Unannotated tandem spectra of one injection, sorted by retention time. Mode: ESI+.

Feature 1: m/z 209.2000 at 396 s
<mz_array>191.0742 149.0258 167.0983 182.1698 139.1657 151.0709 153.1620 163.0959 192.1153 181.1766 137.0728 113.0897 135.0599 177.1355 133.1114 173.0811 125.1532 123.0659 127.1551 109.1270 168.0727 111.0732</mz_array>
<intensity_array>100 59 45 29 18 17 11 8 8 5 5 4 4 3 3 2 2 2 2 2 2 2</intensity_array>

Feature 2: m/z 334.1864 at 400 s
<mz_array>317.2096 316.1803 101.0755 171.1363 169.0434 115.1295 109.1346 167.1311 113.0829 274.1520 99.0789 299.0751 123.1183 157.1119 204.2140 125.1047 155.1107 271.1573 275.1847 243.1420 229.1411 183.0878</mz_array>
<intensity_array>100 41 38 28 28 27 23 21 21 19 18 17 14 13 13 12 11 10 9 9 8 7</intensity_array>

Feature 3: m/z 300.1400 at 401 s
<mz_array>283.2512 282.2591 241.0452 265.1775 254.2896 246.0523 226.1816 237.2581 223.1392 272.2097 212.1029 240.2988 242.0764 225.0971 218.2227 255.1812 259.1854 215.1182 257.1267 222.2031 212.9295 204.7699</mz_array>
<intensity_array>100 41 10 9 8 6 5 5 5 5 5 5 5 5 4 3 3 3 3 3 3 3</intensity_array>

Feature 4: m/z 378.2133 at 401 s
<mz_array>262.0475 99.0441 97.0645 280.0596 360.2917 113.0598 141.0911 115.0745 131.0703 236.0671 218.1964 360.2385 281.2022 142.0970 94.9392 180.8030 125.1665 228.2536 281.2148 244.7983 117.0286 133.8375</mz_array>
<intensity_array>100 98 86 70 59 59 54 50 47 42 37 35 35 35 33 33 32 32 32 32 31 30</intensity_array>

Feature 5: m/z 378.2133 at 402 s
<mz_array>360.2444 361.1647 196.1550 318.1063 337.1483 99.0647 157.0677 319.2958 113.1554 231.2216 320.1998 248.1717 123.1256 343.2710 141.1437 175.2216 173.1448 329.9675 294.2338 127.1305 179.1708 302.3086</mz_array>
<intensity_array>100 80 27 26 19 19 19 18 16 16 16 14 14 14 12 12 11 11 10 10 9 9</intensity_array>

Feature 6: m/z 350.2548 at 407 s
<mz_array>171.0500 218.1065 143.1182 332.2061 333.1738 115.1205 290.1929 189.1556 315.2970 201.1949 291.1361</mz_array>
<intensity_array>100 89 6 5 4 3 1 1 1 1 1</intensity_array>

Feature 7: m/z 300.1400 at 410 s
<mz_array>283.0971 282.1171 240.1096 241.0711 253.2047 255.1230 265.2494 181.9855 228.1811 264.2576 215.1147 179.0380 254.1700 257.0797 239.2653 226.1432 259.0259 272.3163 156.1174 168.0116 252.1420 258.2265</mz_array>
<intensity_array>100 64 11 10 6 6 5 5 4 4 4 4 4 4 4 3 3 3 3 3 3 3</intensity_array>

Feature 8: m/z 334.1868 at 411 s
<mz_array>317.1409 316.1472 169.1540 113.0361 171.0484 101.1325 97.1180 115.0659 299.1256 149.0422 275.0844 167.1296 157.0675 123.0661 109.0325 99.0291 155.0672 257.0440 141.1514 111.1028 289.1563 267.2589</mz_array>
<intensity_array>100 57 36 35 35 33 26 26 21 21 20 20 20 18 18 17 14 12 12 11 11 11</intensity_array>

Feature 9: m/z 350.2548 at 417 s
<mz_array>171.0283 218.1136 350.2541 332.1200 143.0521 144.0801 333.1192 115.0739 189.0340 315.1539 159.1588</mz_array>
<intensity_array>100 87 16 7 6 5 4 4 2 1 1</intensity_array>

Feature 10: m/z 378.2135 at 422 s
<mz_array>99.0439 280.0578 261.0453 279.0543 141.0906 360.1163 97.0633 353.6873</mz_array>
<intensity_array>100 90 89 73 62 59 49 41</intensity_array>

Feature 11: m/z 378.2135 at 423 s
<mz_array>360.2726 361.2546 112.9928 99.1229 318.1411 123.0667 336.9181 319.1199 343.1585 195.2190 248.1667 114.9495 142.0621 342.1701 101.0755 137.0280 320.1462 157.0505 315.0585 141.1058 191.9737 208.0784</mz_array>
<intensity_array>100 60 30 30 29 25 22 20 19 16 16 15 13 12 11 11 11 11 10 10 10 9</intensity_array>

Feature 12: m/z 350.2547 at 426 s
<mz_array>171.1067 218.1467 332.2103 143.1678 144.1873 115.0662 333.1985 217.2290 189.1710 170.1385 289.9279</mz_array>
<intensity_array>100 97 7 6 5 4 4 2 2 1 1</intensity_array>

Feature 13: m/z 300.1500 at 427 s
<mz_array>283.1577 282.2289 254.2774 240.1696 241.1138 212.2230 258.2159 281.2908 197.1022 225.0723 257.1923 264.2762 256.1868 265.1385 272.2734 226.2155 253.2314 152.0963 259.1023</mz_array>
<intensity_array>100 47 12 11 10 6 5 5 5 5 5 5 4 4 3 3 3 3 2</intensity_array>

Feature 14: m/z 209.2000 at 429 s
<mz_array>191.0847 149.0670 167.0521 182.1565 139.1221 163.1046 100.1374 153.1717 151.1586 181.2056 135.1687 192.0630 177.1634 125.1365 137.1112 173.1335 133.0919 122.9781 111.1275 167.8908 58.9555</mz_array>
<intensity_array>100 55 41 40 26 14 11 10 9 6 5 4 3 3 3 3 2 2 1 1 1</intensity_array>

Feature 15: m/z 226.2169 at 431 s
<mz_array>208.1944 167.1887 166.1548 123.1638 209.2202 180.1847 127.1185 190.2100 194.2069 111.1383 124.9562 155.1718 57.9366 121.1225 108.0763 156.1489 142.1161 169.1566 143.1433 170.0743 162.0934 107.0576</mz_array>
<intensity_array>100 86 86 20 13 13 12 11 5 4 3 3 3 3 3 2 2 2 2 2 2 1</intensity_array>

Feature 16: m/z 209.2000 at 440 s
<mz_array>191.1118 149.0862 167.1499 139.1043 163.1324 192.2245 166.2036 135.0870 151.1602 113.0756 181.1452 177.1337 173.2151 111.0805 121.1409 165.1711 99.0710 168.0689</mz_array>
<intensity_array>100 43 39 24 8 8 6 6 6 5 4 3 2 2 2 2 2 1</intensity_array>

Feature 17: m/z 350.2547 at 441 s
<mz_array>171.1434 218.1602 143.0803 332.4022 144.1833 115.1527 333.2921 189.1747 117.0311 159.1268</mz_array>
<intensity_array>100 99 7 7 5 4 3 2 1 1</intensity_array>

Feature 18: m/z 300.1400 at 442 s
<mz_array>283.1943 282.1069 254.1975 240.1730 241.2228 255.3149 183.2097 212.1298 200.2192 236.2699 259.1286 264.2564 283.8683 213.0812 226.2684 168.0986 237.0803 256.1276 234.1588 215.1703 238.2841 242.2330</mz_array>
<intensity_array>100 41 10 9 9 8 7 6 6 5 4 4 4 4 3 3 3 3 3 3 3 2</intensity_array>

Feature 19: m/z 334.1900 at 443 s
<mz_array>317.1143 101.1003 169.1192 167.0170 171.0191 316.0264 149.0390 113.0105 115.0514 99.0687 299.1639 271.0553 274.1821 157.0902 109.1096 141.0800 111.0905 275.1515 187.0846 123.0977 204.1654 298.2411</mz_array>
<intensity_array>100 49 30 29 29 27 24 22 21 19 17 16 15 14 14 13 12 12 11 10 10 10</intensity_array>

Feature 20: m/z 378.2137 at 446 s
<mz_array>262.0470 141.0920 115.0754 360.1133 99.0442 280.0592 101.0601 128.9529 306.9593 197.9951 162.8133 90.9625 187.1013 292.9249 185.9619</mz_array>
<intensity_array>100 68 62 58 56 52 50 45 42 41 40 38 36 35 34</intensity_array>

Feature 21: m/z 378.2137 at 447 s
<mz_array>360.2768 361.1465 195.1510 318.1346 320.1035 343.2382 99.0611 196.1628 123.0866 113.0358 115.1252 157.0416 248.1415 141.1612 293.0051 337.1255 137.1679 181.2003 315.1227 334.2168 246.2465 168.9818</mz_array>
<intensity_array>100 44 42 31 30 26 23 22 18 18 18 17 17 16 14 13 13 12 12 12 12 11</intensity_array>

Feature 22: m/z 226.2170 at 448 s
<mz_array>208.1672 100.1038 167.0930 141.1318 166.0648 123.0822 140.0950 138.0630 209.1630 162.1447 150.1476 185.0669 199.1536 180.0693 69.0187 122.1246 153.1078 165.1653 129.0964 191.1929 149.0824 72.0792</mz_array>
<intensity_array>100 96 65 61 60 16 12 11 10 9 8 8 7 6 5 4 4 4 3 3 3 2</intensity_array>

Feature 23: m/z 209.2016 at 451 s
<mz_array>191.1067 149.1403 167.1319 139.1410 163.1290 100.1387 153.1479 181.2130 151.1221 121.0075 192.2218 113.1470 123.1422 165.1779 177.1820 133.0798 125.0950 150.1523 145.1909 68.9755 169.1488</mz_array>
<intensity_array>100 51 39 33 12 11 9 8 6 6 5 3 3 3 2 2 1 1 1 1 1</intensity_array>

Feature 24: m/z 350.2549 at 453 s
<mz_array>171.1199 218.0944 332.2767 143.0553 144.0991 333.0956 115.0758 189.2208 159.1557 320.3810 273.1254 116.9647</mz_array>
<intensity_array>100 87 6 5 5 4 4 2 2 1 1 1</intensity_array>

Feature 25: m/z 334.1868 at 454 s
<mz_array>317.1036 101.0889 171.0362 169.1314 316.2339 113.0648 97.1323 115.0796 274.2024 149.1291 299.1766 109.1120 257.1969 111.1472 274.9814 123.0547 99.0630 167.1158 204.1517 157.0947 151.0689 271.0934</mz_array>
<intensity_array>100 45 35 31 31 30 28 24 23 22 22 20 17 16 16 13 13 13 12 12 12 10</intensity_array>

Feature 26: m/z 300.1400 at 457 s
<mz_array>283.1148 282.2269 241.0834 240.1522 212.1107 236.0766 265.0238 254.1870 244.1219 258.0373 106.0884 242.0036 272.2748 199.9937 284.0311 243.1586 171.0522 238.1638 172.1748 222.1582 214.9767 125.1554</mz_array>
<intensity_array>100 30 9 8 7 6 6 6 6 6 6 5 5 5 4 4 4 4 4 4 4 3</intensity_array>

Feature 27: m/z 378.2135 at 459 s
<mz_array>360.1024 361.1696 318.0608 113.1417 319.2838 99.0145 195.1647 343.2188 196.1641 111.1514 336.9552 159.0947 157.1299 334.2834 139.1809 297.1171 293.0291 123.1638 320.1714 342.3783 248.2802 177.2065</mz_array>
<intensity_array>100 56 34 28 27 26 25 24 22 19 19 18 17 16 16 15 14 14 12 11 10 10</intensity_array>

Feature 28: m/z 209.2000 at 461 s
<mz_array>191.1074 149.0286 182.1924 167.1135 151.1777 152.1917 153.1987 192.1756 163.1655 135.0922 181.1012 177.1305 121.1453 113.1553 111.0871 173.1788 135.9890 165.1260 107.1160 123.0669</mz_array>
<intensity_array>100 51 46 40 12 12 10 10 9 7 6 4 4 3 3 2 2 1 1 1</intensity_array>

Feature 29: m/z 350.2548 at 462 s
<mz_array>171.0680 218.0800 350.2570 144.0821 143.0534 332.3520 115.1395 333.1934 159.1185 189.0179 320.1758</mz_array>
<intensity_array>100 90 19 5 5 4 4 3 2 1 1</intensity_array>

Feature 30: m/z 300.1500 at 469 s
<mz_array>283.1847 282.2399 241.0516 240.1021 255.1313 268.2148 265.2948 256.2398 113.1154 264.1578 254.2503 170.1819 217.1281 201.1816</mz_array>
<intensity_array>100 25 11 8 7 5 5 4 4 3 3 3 2 2</intensity_array>

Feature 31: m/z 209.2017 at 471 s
<mz_array>191.0844 182.2193 149.0011 167.0566 139.1041 153.0650 151.1379 152.1425 163.1247 100.1260 191.9498 135.1364 113.0608 173.1256 121.1034 83.0718 124.0936 165.1678 123.1376 126.1426 177.1114 107.0850</mz_array>
<intensity_array>100 52 43 35 28 14 11 10 9 7 7 6 5 5 5 5 4 3 3 2 1 1</intensity_array>

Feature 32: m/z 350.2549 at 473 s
<mz_array>171.1335 218.1269 350.2549 332.1745 143.0901 144.1010 115.0994 333.1869 217.0682 315.2573</mz_array>
<intensity_array>100 88 18 8 6 6 5 3 1 1</intensity_array>

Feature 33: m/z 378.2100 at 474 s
<mz_array>262.0492 99.0450 280.0585 300.0079 97.0652 106.9996 153.8616 276.2048 371.1359 157.9404</mz_array>
<intensity_array>100 80 74 64 60 60 53 52 52 47</intensity_array>

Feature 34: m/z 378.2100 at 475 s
<mz_array>360.3345 361.1949 195.2010 317.8116 99.1292 337.2598 141.0458 248.1353 246.1612 342.2430 320.0560 319.1460 157.1333 115.0550 196.0641 296.8498 321.1116 101.0686 332.2835 117.0246 304.3623 333.2131</mz_array>
<intensity_array>100 74 49 33 30 29 23 22 22 21 21 20 19 19 18 16 14 13 12 11 11 11</intensity_array>

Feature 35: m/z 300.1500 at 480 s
<mz_array>283.2346 282.1730 240.9964 242.0470 254.0810 226.0500 240.1493 265.2900 243.0215 225.1726 245.1852 268.2420 258.1230 200.1408 272.1673 210.2148 281.3059 259.0314 168.1814 255.2520 232.2118</mz_array>
<intensity_array>100 19 14 11 10 7 7 6 5 5 5 4 4 4 4 4 4 3 3 3 3</intensity_array>

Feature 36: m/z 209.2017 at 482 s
<mz_array>191.0997 148.9641 182.1591 167.1588 139.1030 152.1917 151.1281 100.1308 153.2006 163.1714 135.0918 192.2111 181.0899 124.1503 113.0779 123.0771 177.1328 108.9829 133.0716 173.1973 183.0123 95.0859</mz_array>
<intensity_array>100 47 36 32 17 15 11 10 8 7 5 5 5 5 5 5 4 2 2 2 2 2</intensity_array>

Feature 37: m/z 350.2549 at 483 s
<mz_array>171.0965 218.1565 144.1039 332.2470 143.1069 115.0518 333.2387 314.3084 189.2403 315.2473</mz_array>
<intensity_array>100 92 7 6 5 4 3 1 1 1</intensity_array>

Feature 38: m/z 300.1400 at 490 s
<mz_array>283.1430 282.2549 241.1843 264.2313 283.7854 291.1555 211.0458 258.9586 272.2301 258.1782 236.2684 225.0390 255.1889 243.2237 221.9741 226.1278 265.3019 212.1440 182.0714 215.0676 245.0944 147.1216</mz_array>
<intensity_array>100 71 8 6 5 5 5 4 4 4 4 4 4 4 4 3 3 3 3 3 3 3</intensity_array>

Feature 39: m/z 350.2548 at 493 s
<mz_array>171.0940 218.0997 332.1990 144.1689 143.0990 115.0754 333.1706 315.1596 320.2952 273.1269 189.1856</mz_array>
<intensity_array>100 85 6 6 5 4 4 2 1 1 1</intensity_array>

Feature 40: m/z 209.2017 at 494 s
<mz_array>191.0450 166.9928 182.1720 149.0420 139.1650 151.1428 152.1420 153.0831 163.1877 177.1118 173.0422 113.0744 135.1499 121.1528 168.1118 125.1183 181.1142 103.1202 165.1641</mz_array>
<intensity_array>100 40 40 35 21 15 11 9 9 6 6 6 5 4 3 3 3 1 1</intensity_array>

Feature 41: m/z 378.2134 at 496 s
<mz_array>262.0487 99.0439 318.2122 330.2412 152.0760 360.2743 355.9231 113.0593 112.1201 229.0373</mz_array>
<intensity_array>100 98 61 55 53 50 49 48 46 45</intensity_array>

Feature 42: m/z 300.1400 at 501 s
<mz_array>300.1367 283.1569 282.2094 241.1029 240.1000 268.2882 257.2196 264.2086 242.2868 133.1154 223.0241 152.1419 265.2757 236.8789 202.0666 204.0576 244.0639 132.0963 215.1048 211.2073 128.1080</mz_array>
<intensity_array>100 22 9 5 3 1 1 1 1 1 1 1 1 1 1 1 1 1 1 1 1</intensity_array>

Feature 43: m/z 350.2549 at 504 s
<mz_array>171.0631 218.1407 332.1370 143.0176 144.0617 115.0076 333.1273 159.1255 189.1089 217.1772 315.0770 290.1973 117.0621 201.1742</mz_array>
<intensity_array>100 95 6 6 6 4 4 2 2 1 1 1 1 1</intensity_array>

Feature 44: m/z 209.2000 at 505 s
<mz_array>191.0444 149.1315 167.0612 139.1407 135.1189 163.1772 151.1245 192.1407 181.1306 173.1470 177.1759 166.1360 111.0790 113.1085 123.1002 179.0552 137.0477 107.0877 125.1420 109.0619 138.0286 132.9840</mz_array>
<intensity_array>100 59 50 24 13 11 9 9 8 6 6 5 5 4 3 2 2 2 2 2 1 1</intensity_array>

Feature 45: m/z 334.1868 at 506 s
<mz_array>317.1117 316.2070 171.1137 101.0861 149.0684 97.0348 99.0352 167.0964 109.0813 157.1188 299.1241 114.9837 111.1189 113.0636 169.0898 267.2745 155.1525 123.0693 139.1087 131.1472 274.1447 141.1390</mz_array>
<intensity_array>100 44 38 34 27 26 24 23 23 22 21 20 19 19 16 15 14 13 10 10 9 9</intensity_array>

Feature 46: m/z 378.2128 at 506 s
<mz_array>318.2102 360.1081 262.0473 99.0441 97.0642 270.3087 251.8347 98.9736 219.9507 212.7659 118.1567</mz_array>
<intensity_array>100 100 96 95 67 60 54 53 52 52 44</intensity_array>

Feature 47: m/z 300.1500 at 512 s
<mz_array>300.1497 283.1688 282.1643 241.1002 237.0936 255.9610 240.2286 264.2763 238.7802 255.1929 221.2175 212.0358 278.7085 165.1448 242.2308 265.0204 268.1796 245.1055 291.1776 169.1628</mz_array>
<intensity_array>100 14 8 3 2 1 1 1 1 1 1 1 1 1 1 1 1 1 1 1</intensity_array>

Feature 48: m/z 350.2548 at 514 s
<mz_array>171.1460 218.1078 350.2520 332.2277 144.1391 333.2563 143.1816 115.1432 159.0914 189.1528 320.1975 273.1720 292.1186 290.7988</mz_array>
<intensity_array>100 87 18 6 5 5 5 3 2 1 1 1 1 1</intensity_array>

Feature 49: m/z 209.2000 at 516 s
<mz_array>191.0444 149.0351 182.1922 167.1452 135.1347 139.0332 192.2108 163.0605 152.1855 124.0982 151.0862 153.1020 113.0385 121.0833 69.0870 137.0298 168.0934 173.2083 109.1313 133.0983 126.0179 123.1286</mz_array>
<intensity_array>100 42 33 33 10 10 9 8 8 5 5 5 4 3 2 2 1 1 1 1 1 1</intensity_array>

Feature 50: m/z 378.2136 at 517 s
<mz_array>99.0443 97.0650 318.2106 360.1149 123.0809 244.2777 147.1156 231.7879 250.9789 285.2473 124.1603 117.1303 201.2478 254.8189</mz_array>
<intensity_array>100 98 78 78 75 73 72 72 63 62 60 57 57 56</intensity_array>

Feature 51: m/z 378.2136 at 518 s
<mz_array>360.2217 361.2737 99.0814 318.1647 123.0939 320.1535 319.3088 113.1356 195.1508 115.1334 315.0947 343.1871 111.1383 290.2562 293.1405 301.0171 137.1470 171.1400 316.2628 334.1826 141.1808 337.1886</mz_array>
<intensity_array>100 91 30 29 26 24 23 22 20 20 16 15 13 13 12 11 11 11 10 10 10 10</intensity_array>

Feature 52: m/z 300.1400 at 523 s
<mz_array>283.2041 282.1978 241.1448 254.0400 264.2131 240.2532 212.1389 168.1324 256.1802 100.9156 254.9328 243.1386 198.1853 202.0622 257.8568 155.1322 213.2327</mz_array>
<intensity_array>100 33 6 5 5 5 4 3 2 2 2 2 2 2 2 1 1</intensity_array>

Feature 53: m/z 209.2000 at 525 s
<mz_array>191.0911 149.0089 167.0897 139.0807 182.2086 163.1956 121.1634 124.1551 165.2045 109.1181 181.1781 113.1216 177.1344 133.1695 95.1220 125.1264 150.1005 110.0352 137.1727 99.1309</mz_array>
<intensity_array>100 50 41 31 26 15 6 6 5 4 4 4 4 3 2 2 2 2 1 1</intensity_array>

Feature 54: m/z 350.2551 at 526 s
<mz_array>171.1284 218.1395 332.2438 144.0752 143.0518 333.2038 115.1146 315.1420 291.1903</mz_array>
<intensity_array>100 99 7 7 7 5 3 1 1</intensity_array>

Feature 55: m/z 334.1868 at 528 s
<mz_array>317.1679 316.3344 97.1255 298.9492 169.0985 167.1261 109.1292 111.0968 113.0581 115.1090 157.0943 99.1209 204.1953 123.1363 275.0137 149.1268 274.2164 249.2024 277.1919 131.1149 153.1280 155.1689</mz_array>
<intensity_array>100 49 45 36 26 25 22 18 18 18 17 17 16 16 16 16 14 12 11 9 8 8</intensity_array>

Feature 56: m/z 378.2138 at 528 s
<mz_array>97.0654 318.2100 123.0804 99.0437 371.0369 360.1726 319.2892 143.0853 139.8523 296.1584 128.9545 267.8179 268.2821 360.2079 213.2348 95.0034 358.1824 129.8523 120.1315 262.8862</mz_array>
<intensity_array>100 73 65 63 61 57 53 52 51 50 50 49 49 48 48 44 44 43 43 43</intensity_array>

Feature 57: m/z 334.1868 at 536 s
<mz_array>317.1746 97.1108 170.9992 316.0521 113.0887 101.1386 149.0336 169.2131 167.1654 115.1264 299.0846 109.0932 123.0438 157.0914 155.0402 209.1151 274.2300 111.1077 204.1327 187.1861 131.0216 275.1443</mz_array>
<intensity_array>100 50 48 44 37 34 33 33 32 25 21 20 17 17 16 14 14 14 12 12 11 10</intensity_array>

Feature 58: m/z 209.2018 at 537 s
<mz_array>191.0876 149.0466 167.1047 182.1566 152.1495 153.1671 173.1526 192.2370 137.1487 177.1186 165.1864 113.1097 167.9800 83.0819 183.1680 111.0471 145.1449 179.2320 93.0190</mz_array>
<intensity_array>100 49 28 23 15 6 6 6 4 3 1 1 1 1 1 1 1 1 1</intensity_array>

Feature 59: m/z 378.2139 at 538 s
<mz_array>261.0437 128.9540 113.0599 97.0647 280.0614 262.0488 306.9226 290.0760 170.1054 123.0803 244.9946 166.2016 106.1292</mz_array>
<intensity_array>100 95 94 89 83 80 68 66 64 62 61 61 55</intensity_array>

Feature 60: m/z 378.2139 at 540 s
<mz_array>360.2816 361.1912 343.2033 337.3598 318.2283 115.1499 320.1848 97.1240 319.0836 85.1125 248.1524 223.1856 293.3480 177.9377 141.1218 123.1316 109.1484 346.1273 235.1897 304.2163 113.1013 155.1115</mz_array>
<intensity_array>100 79 31 29 28 25 25 19 17 16 15 15 13 12 12 12 11 11 10 10 10 9</intensity_array>

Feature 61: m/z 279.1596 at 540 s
<mz_array>149.0237 279.1580</mz_array>
<intensity_array>100 11</intensity_array>

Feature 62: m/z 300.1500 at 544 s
<mz_array>283.0771 282.1583 212.1100 242.0498 258.1875 240.2767 137.0909 241.0666 237.1153 210.1182 268.2611 256.9474 211.1002 255.1656 281.2387 264.1154 122.0978 223.0735 178.1070 201.1663 188.1990 183.0997</mz_array>
<intensity_array>100 44 14 11 7 7 6 6 5 5 5 5 5 4 4 4 4 4 3 3 3 3</intensity_array>

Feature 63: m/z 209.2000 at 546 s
<mz_array>191.0510 149.0124 166.9556 182.2321 139.0974 152.1899 151.1295 153.0903 181.1508 135.1249 121.1315 163.2001 113.0665 123.1493 165.1914 107.1039 168.1016 137.0128 173.1338 109.1113 133.1665 124.0053</mz_array>
<intensity_array>100 44 34 32 21 15 9 9 8 7 7 6 4 4 3 3 3 2 2 2 2 2</intensity_array>

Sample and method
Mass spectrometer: LTQ Velos ETD
Study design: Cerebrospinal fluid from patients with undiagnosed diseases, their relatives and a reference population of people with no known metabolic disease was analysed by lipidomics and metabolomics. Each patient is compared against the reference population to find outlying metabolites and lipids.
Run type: blank
Method: LC-MS/MS lipidomics, positive mode
Title: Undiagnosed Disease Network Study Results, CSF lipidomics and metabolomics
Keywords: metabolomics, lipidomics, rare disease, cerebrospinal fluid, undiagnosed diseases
